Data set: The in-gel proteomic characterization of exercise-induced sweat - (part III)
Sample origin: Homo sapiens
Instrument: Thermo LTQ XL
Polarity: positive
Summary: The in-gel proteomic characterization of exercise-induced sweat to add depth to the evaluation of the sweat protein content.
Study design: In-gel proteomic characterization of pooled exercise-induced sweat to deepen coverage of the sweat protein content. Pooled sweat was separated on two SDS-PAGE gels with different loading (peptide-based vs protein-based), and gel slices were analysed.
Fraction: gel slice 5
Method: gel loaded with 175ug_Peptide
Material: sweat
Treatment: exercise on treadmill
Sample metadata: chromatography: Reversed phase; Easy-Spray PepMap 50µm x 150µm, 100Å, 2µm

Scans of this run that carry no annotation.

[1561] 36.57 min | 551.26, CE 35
249.00, 42; 252.03, 215; 347.13, 67; 363.19, 56; 365.25, 47; 419.21, 39; 437.24, 81; 438.18, 103; 480.17, 42; 505.12, 48; 506.18, 137; 507.04, 54; 515.08, 88; 516.29, 120; 523.25, 304; 532.45, 133; 533.22, 625; 534.24, 999

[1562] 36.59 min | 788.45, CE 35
490.23, 165; 511.42, 160; 529.30, 126; 557.22, 119; 624.38, 163; 642.23, 112; 651.96, 104; 665.87, 167; 673.90, 207; 675.07, 117; 694.92, 159; 741.69, 169; 751.93, 163; 752.72, 156; 768.02, 163; 769.93, 999; 770.71, 379; 771.55, 155

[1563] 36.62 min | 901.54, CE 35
490.36, 184; 496.19, 166; 624.44, 371; 642.54, 230; 717.29, 200; 755.16, 164; 764.70, 278; 773.36, 228; 778.92, 198; 786.95, 246; 801.51, 195; 807.86, 220; 857.30, 230; 864.92, 379; 880.74, 284; 882.58, 749; 883.43, 999; 884.33, 383

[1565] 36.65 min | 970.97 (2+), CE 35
779.33, 175; 821.34, 201; 839.57, 185; 840.23, 360; 848.34, 416; 849.06, 238; 878.43, 613; 879.43, 163; 896.05, 292; 896.73, 620; 905.18, 999; 950.38, 271; 953.85, 433; 991.56, 237; 1063.44, 315; 1120.59, 528; 1121.64, 205; 1548.66, 186

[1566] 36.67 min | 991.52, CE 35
551.42, 69; 664.49, 69; 777.56, 89; 779.42, 66; 805.35, 70; 860.52, 129; 876.23, 64; 877.10, 91; 878.39, 612; 892.51, 170; 924.79, 83; 927.39, 93; 946.55, 169; 956.46, 112; 963.52, 423; 972.63, 96; 973.53, 999; 974.55, 587

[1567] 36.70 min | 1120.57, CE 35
864.37, 88; 878.50, 160; 906.43, 88; 917.62, 86; 934.33, 93; 989.56, 139; 991.73, 135; 1005.63, 86; 1007.44, 950; 1021.63, 156; 1075.50, 203; 1084.54, 90; 1085.57, 178; 1092.48, 400; 1101.24, 116; 1102.01, 191; 1102.62, 936; 1103.62, 999

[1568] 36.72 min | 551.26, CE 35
252.16, 211; 347.32, 81; 363.21, 68; 428.87, 44; 437.17, 98; 438.13, 155; 456.96, 86; 480.12, 50; 505.21, 88; 506.27, 153; 507.08, 125; 515.13, 95; 516.21, 190; 523.24, 312; 530.93, 88; 532.44, 214; 533.20, 879; 534.19, 999

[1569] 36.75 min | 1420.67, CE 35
779.48, 118; 878.50, 105; 1103.75, 77; 1120.57, 147; 1178.27, 78; 1206.72, 95; 1289.71, 88; 1291.74, 112; 1307.45, 373; 1321.64, 92; 1375.65, 157; 1376.75, 147; 1384.82, 130; 1385.77, 245; 1387.68, 110; 1392.58, 239; 1402.56, 859; 1403.60, 999

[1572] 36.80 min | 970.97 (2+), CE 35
821.31, 223; 839.82, 479; 840.59, 347; 848.60, 999; 878.46, 724; 891.15, 259; 896.42, 824; 904.95, 716; 905.56, 542; 950.50, 396; 952.69, 290; 953.37, 232; 954.01, 332; 991.48, 327; 1063.54, 358; 1120.58, 787; 1420.63, 235; 1548.81, 292

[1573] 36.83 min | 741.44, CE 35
453.33, 80; 463.28, 87; 497.27, 88; 567.36, 85; 585.29, 83; 604.96, 95; 618.95, 80; 626.94, 170; 647.05, 126; 664.62, 149; 681.53, 111; 705.07, 118; 706.40, 146; 707.53, 168; 721.96, 111; 723.02, 682; 723.86, 543; 724.57, 999

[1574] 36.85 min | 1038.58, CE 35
357.26, 133; 452.08, 153; 470.19, 273; 541.45, 134; 551.26, 151; 569.41, 324; 654.48, 219; 682.35, 720; 711.31, 272; 826.64, 567; 923.73, 218; 993.52, 131; 1001.89, 190; 1002.98, 188; 1007.54, 139; 1019.90, 999; 1020.74, 498; 1021.66, 155

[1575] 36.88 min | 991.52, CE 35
551.35, 88; 763.44, 79; 777.44, 69; 842.74, 68; 860.38, 161; 861.45, 86; 876.68, 108; 877.72, 73; 878.52, 502; 892.54, 157; 946.39, 104; 947.60, 80; 955.58, 88; 963.50, 300; 964.48, 69; 972.43, 140; 973.45, 999; 974.59, 601

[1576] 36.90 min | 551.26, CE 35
249.08, 47; 252.20, 179; 347.33, 75; 429.13, 52; 437.14, 128; 438.15, 99; 457.04, 80; 505.21, 49; 506.43, 183; 507.38, 111; 514.39, 52; 515.25, 185; 516.23, 146; 523.08, 296; 530.96, 67; 532.44, 283; 533.18, 900; 534.30, 999

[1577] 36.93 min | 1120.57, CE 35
878.53, 141; 934.56, 123; 973.66, 111; 983.67, 111; 989.48, 180; 991.68, 136; 1005.77, 123; 1006.97, 195; 1007.66, 585; 1021.52, 107; 1075.59, 160; 1076.74, 101; 1084.31, 247; 1085.49, 183; 1092.52, 402; 1101.63, 212; 1102.59, 956; 1103.59, 999

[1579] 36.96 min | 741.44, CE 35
471.34, 89; 567.28, 97; 604.92, 119; 618.87, 130; 626.90, 154; 646.78, 142; 647.82, 106; 681.41, 209; 695.21, 96; 696.91, 88; 705.02, 149; 706.38, 114; 707.45, 158; 720.78, 106; 721.76, 114; 722.86, 581; 723.74, 599; 724.52, 999

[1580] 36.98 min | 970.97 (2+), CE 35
664.40, 185; 669.47, 495; 670.46, 175; 779.38, 189; 821.53, 219; 839.77, 608; 848.33, 579; 878.51, 790; 896.23, 659; 904.99, 999; 950.45, 358; 952.62, 671; 953.64, 578; 991.49, 332; 1063.45, 470; 1120.70, 630; 1291.77, 192; 1548.69, 207

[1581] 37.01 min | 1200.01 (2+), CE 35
470.27, 80; 613.30, 61; 711.30, 117; 712.30, 155; 713.39, 60; 729.28, 69; 730.27, 103; 825.31, 114; 826.32, 63; 827.46, 93; 842.21, 88; 843.35, 180; 942.61, 116; 1053.63, 54; 1181.70, 353; 1182.61, 999; 1183.64, 265; 1588.82, 86

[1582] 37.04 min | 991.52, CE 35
805.26, 145; 854.50, 135; 860.49, 205; 876.52, 181; 878.40, 934; 892.55, 201; 927.46, 118; 946.51, 185; 947.46, 105; 954.47, 127; 955.44, 111; 956.47, 124; 963.44, 654; 964.36, 113; 972.11, 176; 972.99, 608; 973.70, 999; 974.63, 848

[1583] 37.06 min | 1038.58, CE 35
328.15, 212; 357.26, 286; 399.22, 82; 452.19, 192; 470.24, 494; 480.18, 112; 541.38, 155; 551.23, 210; 569.30, 999; 593.30, 173; 654.35, 274; 664.31, 284; 682.31, 656; 711.42, 250; 779.36, 93; 826.53, 311; 892.43, 107; 1020.53, 88

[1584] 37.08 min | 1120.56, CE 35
878.43, 112; 983.71, 113; 989.65, 167; 990.60, 71; 1006.71, 192; 1007.58, 494; 1021.44, 75; 1026.42, 73; 1074.60, 76; 1075.65, 146; 1084.34, 229; 1085.69, 194; 1089.50, 83; 1092.47, 352; 1097.07, 74; 1101.55, 436; 1102.53, 999; 1103.63, 427

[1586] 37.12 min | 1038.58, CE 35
328.14, 178; 357.27, 247; 452.12, 196; 470.25, 497; 480.22, 118; 541.30, 156; 551.22, 188; 565.23, 76; 569.26, 999; 593.30, 172; 654.46, 245; 664.28, 305; 682.31, 628; 711.48, 254; 779.49, 124; 826.49, 321; 892.56, 92; 1020.51, 109

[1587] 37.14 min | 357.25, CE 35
129.06, 359; 130.05, 361; 147.07, 999; 183.10, 657; 210.99, 726; 229.12, 144; 242.10, 61; 244.16, 32; 252.19, 25; 257.94, 73; 260.20, 235; 270.23, 151; 321.20, 23; 329.15, 39; 339.15, 503

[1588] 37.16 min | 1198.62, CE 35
470.32, 112; 488.21, 60; 569.24, 79; 612.22, 73; 613.20, 91; 630.19, 74; 640.25, 61; 711.45, 249; 712.40, 76; 729.24, 202; 753.25, 72; 824.32, 194; 826.49, 82; 842.37, 317; 941.55, 109; 1179.95, 94; 1180.80, 481; 1181.58, 999

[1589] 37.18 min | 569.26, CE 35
213.05, 103; 258.07, 154; 328.11, 895; 337.10, 70; 357.20, 636; 399.09, 130; 408.22, 134; 427.19, 124; 436.07, 100; 452.16, 308; 462.21, 155; 470.17, 578; 480.20, 624; 523.14, 246; 533.17, 89; 541.26, 659; 550.58, 195; 551.23, 999

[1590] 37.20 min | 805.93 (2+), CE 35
357.26, 381; 367.25, 63; 395.13, 67; 470.29, 221; 555.20, 70; 573.29, 68; 599.90, 331; 786.75, 128; 787.60, 286; 788.45, 134; 953.43, 59; 1024.39, 114; 1038.55, 999; 1123.34, 240; 1141.40, 161; 1198.55, 903; 1236.50, 210; 1254.52, 440

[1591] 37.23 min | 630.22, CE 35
355.16, 92; 373.18, 103; 417.94, 118; 469.15, 110; 470.26, 106; 488.19, 127; 535.95, 115; 541.17, 481; 559.51, 91; 584.27, 138; 594.10, 157; 600.03, 193; 602.25, 166; 609.88, 98; 611.61, 588; 612.33, 999; 613.12, 218; 621.04, 121

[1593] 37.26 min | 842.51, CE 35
339.04, 67; 357.16, 116; 387.33, 999; 410.10, 47; 438.20, 114; 456.16, 300; 485.33, 99; 502.42, 89; 510.28, 64; 555.23, 193; 569.33, 106; 584.37, 66; 668.33, 57; 700.58, 48; 807.59, 63; 823.96, 100; 824.72, 277; 825.58, 276

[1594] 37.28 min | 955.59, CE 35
387.30, 999; 452.20, 102; 456.21, 115; 470.15, 139; 485.43, 73; 502.37, 109; 551.21, 122; 555.27, 115; 569.26, 330; 583.29, 72; 584.44, 87; 668.31, 169; 682.32, 127; 771.53, 194; 920.55, 110; 936.85, 77; 937.73, 356; 938.62, 318

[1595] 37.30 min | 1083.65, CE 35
387.40, 102; 679.52, 21; 778.51, 21; 1048.73, 33; 1065.89, 877; 1066.75, 999

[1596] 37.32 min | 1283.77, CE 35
387.37, 215; 424.13, 38; 495.33, 37; 566.32, 105; 584.43, 36; 665.26, 106; 683.47, 70; 764.30, 48; 771.58, 36; 842.61, 37; 879.51, 37; 955.70, 38; 1066.73, 37; 1182.84, 36; 1239.76, 999; 1241.62, 38; 1265.76, 246; 1266.86, 124

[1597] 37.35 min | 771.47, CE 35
286.14, 64; 352.22, 43; 370.28, 47; 385.19, 235; 387.30, 999; 456.30, 60; 466.15, 48; 484.22, 197; 485.29, 86; 498.18, 89; 502.31, 71; 584.36, 64; 669.42, 389; 670.51, 130; 736.39, 56; 752.90, 67; 753.75, 203; 754.58, 285

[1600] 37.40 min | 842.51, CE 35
339.11, 53; 357.05, 135; 387.30, 999; 411.20, 55; 438.08, 128; 456.18, 302; 470.27, 50; 485.31, 94; 502.34, 105; 510.26, 74; 555.24, 184; 569.39, 108; 584.34, 77; 668.32, 50; 807.52, 65; 823.64, 109; 824.54, 316; 825.50, 366

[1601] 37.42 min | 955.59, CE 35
387.26, 999; 452.08, 105; 454.20, 88; 456.20, 89; 470.26, 138; 485.33, 81; 502.44, 94; 551.20, 135; 555.14, 141; 569.28, 330; 584.38, 88; 668.33, 195; 669.39, 85; 682.27, 144; 771.52, 210; 920.54, 128; 937.63, 462; 938.61, 348

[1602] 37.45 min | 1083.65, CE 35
387.33, 83; 1048.74, 27; 1065.62, 552; 1066.64, 999

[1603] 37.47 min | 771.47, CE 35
271.32, 21; 286.00, 28; 352.16, 30; 385.12, 135; 387.28, 462; 456.24, 37; 466.18, 22; 484.16, 81; 485.33, 36; 498.34, 39; 502.36, 46; 584.30, 37; 597.31, 41; 669.41, 999; 670.41, 368; 752.43, 36; 753.35, 158; 754.45, 177

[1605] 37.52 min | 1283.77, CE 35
387.29, 211; 438.09, 40; 502.31, 41; 566.36, 111; 665.31, 117; 683.48, 82; 771.57, 63; 782.32, 51; 842.67, 41; 1066.36, 47; 1109.52, 38; 1169.49, 148; 1239.11, 111; 1239.78, 999; 1254.77, 195; 1255.73, 100; 1265.72, 282; 1266.68, 209

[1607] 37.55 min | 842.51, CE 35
338.91, 77; 357.23, 120; 387.34, 999; 438.06, 123; 456.22, 291; 470.18, 59; 485.47, 92; 502.32, 94; 510.30, 57; 555.22, 190; 569.34, 94; 584.41, 60; 700.43, 58; 753.31, 52; 807.57, 54; 823.68, 159; 824.50, 356; 825.44, 406

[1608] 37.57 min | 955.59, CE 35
387.25, 999; 456.28, 87; 470.32, 115; 485.34, 81; 502.42, 76; 551.22, 114; 555.39, 108; 569.34, 305; 583.19, 80; 584.32, 88; 668.41, 150; 682.35, 118; 771.47, 175; 913.60, 83; 920.60, 121; 936.97, 171; 937.62, 457; 938.59, 328

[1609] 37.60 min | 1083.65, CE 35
387.24, 94; 778.55, 23; 891.49, 21; 1047.77, 23; 1048.65, 32; 1065.10, 83; 1065.90, 796; 1066.75, 999

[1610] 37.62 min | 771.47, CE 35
285.96, 35; 385.22, 145; 387.33, 593; 399.14, 38; 466.14, 39; 484.17, 144; 485.45, 59; 498.20, 65; 502.33, 52; 584.34, 59; 597.30, 56; 601.38, 35; 669.38, 999; 670.41, 393; 734.99, 37; 752.31, 44; 753.29, 257; 754.47, 235

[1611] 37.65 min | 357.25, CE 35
129.08, 340; 130.12, 345; 147.03, 999; 183.13, 567; 211.05, 680; 229.11, 110; 242.00, 62; 244.20, 44; 258.18, 94; 260.16, 201; 268.99, 80; 270.11, 159; 312.99, 102; 329.06, 128; 338.57, 121; 339.21, 752; 340.12, 52; 356.89, 48

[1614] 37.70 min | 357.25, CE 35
129.12, 357; 130.06, 343; 147.02, 999; 182.60, 73; 183.22, 564; 211.08, 701; 229.15, 167; 242.11, 65; 244.02, 48; 258.17, 107; 260.17, 229; 269.09, 73; 270.16, 150; 286.08, 58; 313.06, 68; 328.98, 151; 338.42, 52; 339.16, 876

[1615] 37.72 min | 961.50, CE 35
504.37, 265; 526.16, 185; 554.21, 249; 571.38, 270; 572.28, 348; 589.15, 315; 617.44, 514; 657.34, 229; 667.28, 322; 684.49, 352; 685.38, 712; 702.32, 999; 797.72, 252; 798.43, 285; 815.46, 252; 846.65, 677; 943.43, 331; 944.45, 466

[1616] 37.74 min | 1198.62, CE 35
470.29, 134; 488.28, 76; 569.33, 62; 612.41, 59; 613.23, 66; 630.30, 59; 640.21, 65; 711.41, 237; 712.33, 84; 725.37, 64; 729.34, 188; 824.34, 235; 826.61, 90; 842.31, 289; 941.65, 99; 1179.74, 58; 1180.74, 529; 1181.62, 999

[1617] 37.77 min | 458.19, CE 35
201.10, 82; 229.31, 168; 230.20, 161; 343.20, 234; 345.00, 999; 355.17, 80; 373.20, 80; 395.17, 114; 413.01, 332; 414.15, 150; 415.07, 346; 422.17, 118; 423.07, 226; 429.45, 168; 430.20, 566; 439.33, 253; 440.18, 748; 441.13, 500

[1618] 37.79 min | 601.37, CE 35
175.09, 33; 313.98, 28; 352.24, 36; 357.19, 24; 370.32, 31; 387.32, 999; 470.33, 22; 486.91, 27; 506.97, 28; 542.01, 22; 556.99, 42; 565.00, 36; 565.88, 27; 580.88, 31; 582.33, 58; 583.30, 333; 584.38, 133; 591.64, 83

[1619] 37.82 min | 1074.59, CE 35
554.36, 181; 570.32, 237; 617.40, 310; 667.35, 290; 684.22, 182; 685.25, 445; 702.06, 220; 770.21, 237; 798.04, 782; 815.44, 291; 846.47, 636; 911.40, 371; 1029.88, 194; 1046.09, 274; 1055.15, 296; 1055.92, 853; 1056.89, 999; 1057.75, 211

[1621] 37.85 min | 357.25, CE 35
129.03, 288; 130.01, 338; 147.12, 999; 183.09, 575; 211.06, 660; 229.16, 135; 242.17, 75; 244.24, 55; 258.00, 132; 260.21, 240; 269.08, 108; 270.21, 155; 311.10, 45; 313.06, 99; 329.08, 158; 338.55, 97; 339.19, 846; 340.09, 106

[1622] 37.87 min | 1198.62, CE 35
470.16, 107; 488.24, 62; 541.29, 54; 613.23, 66; 630.22, 69; 711.45, 262; 725.38, 57; 729.22, 196; 753.48, 57; 797.33, 54; 824.30, 179; 826.53, 102; 842.34, 321; 941.44, 92; 1052.48, 57; 1179.51, 72; 1180.76, 535; 1181.73, 999

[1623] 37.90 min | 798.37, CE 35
343.27, 43; 456.31, 21; 571.40, 22; 597.49, 26; 651.44, 28; 652.37, 25; 669.37, 999; 683.90, 32; 726.57, 23; 752.98, 29; 753.59, 34; 754.58, 21; 762.32, 33; 763.37, 22; 770.38, 303; 778.27, 24; 780.14, 246; 781.35, 142

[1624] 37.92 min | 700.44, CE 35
314.00, 170; 385.04, 95; 387.29, 999; 413.05, 116; 485.52, 99; 502.24, 97; 526.13, 83; 553.36, 70; 577.89, 68; 606.96, 85; 636.48, 107; 656.06, 90; 664.23, 116; 665.37, 80; 679.89, 99; 681.69, 390; 682.51, 384; 683.48, 396

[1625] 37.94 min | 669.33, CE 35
327.18, 119; 343.37, 279; 458.17, 81; 466.28, 195; 554.53, 215; 571.40, 175; 574.95, 76; 597.46, 999; 625.07, 125; 632.87, 104; 635.37, 76; 638.58, 83; 639.42, 135; 641.37, 143; 649.01, 91; 650.40, 164; 651.19, 416; 652.25, 356

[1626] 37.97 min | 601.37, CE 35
175.14, 43; 313.96, 26; 352.28, 30; 357.22, 23; 370.16, 24; 387.37, 999; 486.93, 27; 506.96, 42; 508.04, 25; 556.95, 49; 565.14, 48; 573.01, 25; 581.06, 32; 582.51, 90; 583.15, 327; 584.16, 218; 591.20, 53; 592.17, 67

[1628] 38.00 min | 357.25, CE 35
129.07, 362; 130.07, 324; 147.04, 884; 161.03, 54; 183.15, 528; 210.55, 85; 211.17, 510; 229.15, 133; 258.05, 121; 260.17, 220; 269.01, 88; 270.17, 140; 312.97, 122; 329.16, 132; 337.13, 62; 339.09, 999; 340.13, 82; 356.89, 69

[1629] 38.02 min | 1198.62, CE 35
470.32, 132; 487.98, 87; 541.25, 62; 612.22, 62; 630.35, 72; 682.36, 72; 711.41, 250; 725.34, 69; 729.27, 160; 797.13, 80; 824.30, 182; 826.47, 86; 842.32, 362; 941.48, 115; 1162.63, 60; 1179.76, 99; 1180.77, 453; 1181.58, 999

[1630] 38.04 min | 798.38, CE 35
343.12, 34; 571.39, 21; 597.37, 26; 651.29, 23; 669.40, 999; 683.87, 38; 703.86, 21; 726.40, 28; 753.28, 36; 754.24, 20; 762.06, 40; 763.18, 22; 769.85, 24; 770.51, 220; 778.05, 27; 779.13, 37; 780.19, 244; 781.29, 123

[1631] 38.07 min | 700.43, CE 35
314.05, 165; 385.34, 104; 387.31, 999; 413.10, 109; 485.38, 88; 502.31, 93; 585.91, 72; 605.86, 72; 636.36, 125; 655.43, 70; 663.99, 125; 665.28, 105; 669.78, 78; 678.27, 120; 679.93, 78; 680.97, 82; 682.17, 652; 683.46, 349

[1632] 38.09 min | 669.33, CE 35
327.09, 145; 343.27, 280; 466.22, 183; 546.95, 80; 554.28, 156; 571.31, 175; 597.40, 999; 624.55, 116; 625.53, 85; 632.84, 86; 634.45, 82; 639.50, 248; 641.40, 132; 647.27, 83; 649.06, 87; 650.42, 183; 651.17, 460; 652.31, 410

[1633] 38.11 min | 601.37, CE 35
175.15, 45; 352.13, 31; 370.22, 31; 387.33, 999; 478.89, 30; 486.92, 29; 506.99, 37; 556.87, 35; 564.54, 32; 565.19, 49; 566.14, 34; 567.30, 27; 580.54, 31; 581.35, 32; 582.25, 59; 583.12, 390; 584.20, 200; 591.58, 52

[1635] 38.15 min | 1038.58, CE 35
328.13, 265; 357.27, 245; 399.24, 137; 452.23, 259; 470.33, 517; 480.19, 132; 541.28, 132; 551.27, 261; 569.22, 999; 593.37, 190; 654.45, 282; 664.45, 249; 682.31, 584; 711.54, 292; 826.51, 330; 892.37, 135; 1019.92, 254; 1020.61, 213

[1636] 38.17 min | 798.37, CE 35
343.23, 47; 571.59, 31; 597.38, 25; 651.51, 33; 669.38, 999; 684.03, 29; 703.77, 22; 726.20, 37; 738.70, 30; 753.50, 52; 754.64, 23; 762.05, 52; 763.56, 21; 770.40, 297; 777.97, 30; 779.66, 153; 780.57, 180; 781.50, 112

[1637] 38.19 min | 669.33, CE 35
327.25, 132; 343.17, 293; 466.26, 171; 547.05, 85; 554.37, 147; 571.43, 185; 575.00, 77; 597.41, 999; 624.54, 156; 627.42, 79; 632.90, 122; 638.79, 135; 639.56, 171; 641.37, 146; 648.97, 105; 650.40, 126; 651.20, 490; 652.30, 375

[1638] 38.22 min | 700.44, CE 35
271.18, 73; 314.14, 197; 385.14, 87; 387.36, 999; 413.22, 112; 427.08, 120; 485.22, 92; 585.79, 87; 606.05, 112; 607.01, 104; 636.32, 105; 656.04, 98; 664.04, 103; 678.58, 83; 679.99, 88; 680.97, 88; 681.96, 566; 683.19, 594

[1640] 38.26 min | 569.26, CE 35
327.51, 50; 328.17, 246; 357.15, 218; 399.10, 54; 408.19, 50; 447.02, 64; 452.19, 87; 462.12, 55; 470.10, 196; 474.92, 49; 480.08, 185; 523.31, 64; 525.18, 85; 533.03, 83; 541.28, 210; 548.95, 126; 550.51, 195; 551.31, 999

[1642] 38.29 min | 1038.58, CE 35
328.12, 236; 357.28, 297; 399.07, 128; 452.25, 212; 470.22, 583; 480.23, 140; 541.24, 116; 551.29, 225; 569.19, 999; 593.26, 165; 654.44, 257; 664.28, 309; 682.26, 660; 711.63, 219; 826.45, 346; 892.58, 135; 1019.80, 358; 1020.71, 277

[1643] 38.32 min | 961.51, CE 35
571.13, 244; 572.26, 239; 617.41, 549; 667.05, 315; 684.29, 386; 685.34, 664; 702.21, 941; 798.41, 444; 815.34, 263; 846.56, 999; 847.55, 293; 924.20, 311; 925.19, 280; 938.88, 330; 939.58, 428; 942.72, 858; 943.50, 548; 944.51, 557

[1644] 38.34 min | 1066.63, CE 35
366.58, 158; 367.20, 272; 387.36, 999; 438.08, 208; 466.31, 485; 565.37, 284; 680.27, 226; 842.54, 152; 891.32, 155; 943.82, 245; 1021.49, 427; 1022.76, 196; 1029.78, 232; 1034.54, 201; 1044.81, 204; 1047.57, 839; 1048.55, 915; 1049.60, 284

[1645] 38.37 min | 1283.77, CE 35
387.30, 192; 566.36, 64; 665.41, 80; 764.26, 49; 955.70, 48; 996.59, 52; 1169.01, 66; 1169.64, 79; 1170.61, 61; 1222.09, 69; 1239.12, 169; 1239.87, 999; 1248.65, 48; 1254.72, 320; 1255.85, 141; 1265.08, 94; 1265.79, 256; 1266.54, 137

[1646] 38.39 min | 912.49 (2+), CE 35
560.12, 82; 629.11, 80; 647.14, 98; 699.36, 168; 780.62, 141; 836.51, 83; 867.09, 75; 893.58, 97; 894.65, 421; 895.53, 90; 1029.61, 69; 1046.48, 999; 1047.58, 499; 1159.59, 78; 1160.69, 80; 1247.75, 71; 1333.71, 177; 1334.74, 149

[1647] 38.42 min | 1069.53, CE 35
466.93, 51; 669.39, 296; 798.39, 65; 940.54, 133; 954.28, 46; 980.62, 81; 997.58, 110; 998.63, 136; 1023.75, 46; 1025.08, 143; 1025.78, 446; 1033.59, 50; 1038.29, 70; 1041.63, 901; 1046.79, 52; 1049.09, 46; 1051.33, 999; 1052.61, 170

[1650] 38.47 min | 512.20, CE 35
167.36, 41; 168.02, 607; 186.08, 198; 204.07, 999; 314.00, 58; 365.41, 62; 366.06, 812; 419.06, 40; 467.03, 43; 467.91, 106; 468.99, 74; 476.07, 83; 484.26, 67; 491.86, 87; 493.19, 277; 494.03, 471; 495.04, 193; 511.97, 48

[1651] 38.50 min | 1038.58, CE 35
328.01, 266; 357.23, 282; 452.20, 246; 470.19, 605; 480.25, 185; 541.44, 188; 551.25, 232; 569.31, 999; 593.29, 251; 654.39, 359; 664.39, 308; 682.34, 899; 711.44, 386; 779.42, 164; 826.56, 447; 1001.73, 174; 1019.81, 218; 1020.67, 333

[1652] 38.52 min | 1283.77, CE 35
387.40, 194; 566.21, 120; 665.27, 98; 683.22, 86; 764.48, 85; 782.45, 89; 955.57, 102; 1169.08, 106; 1169.78, 98; 1223.87, 82; 1239.08, 255; 1239.88, 999; 1248.66, 101; 1254.83, 424; 1255.78, 252; 1264.76, 166; 1265.70, 368; 1266.75, 200

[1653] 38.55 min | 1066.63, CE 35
367.11, 272; 387.47, 560; 466.25, 337; 565.21, 210; 679.75, 152; 930.07, 166; 944.12, 165; 1021.59, 266; 1026.21, 155; 1029.54, 180; 1031.30, 153; 1037.91, 165; 1038.80, 156; 1044.58, 167; 1047.61, 727; 1048.60, 999; 1049.53, 242; 1051.65, 147
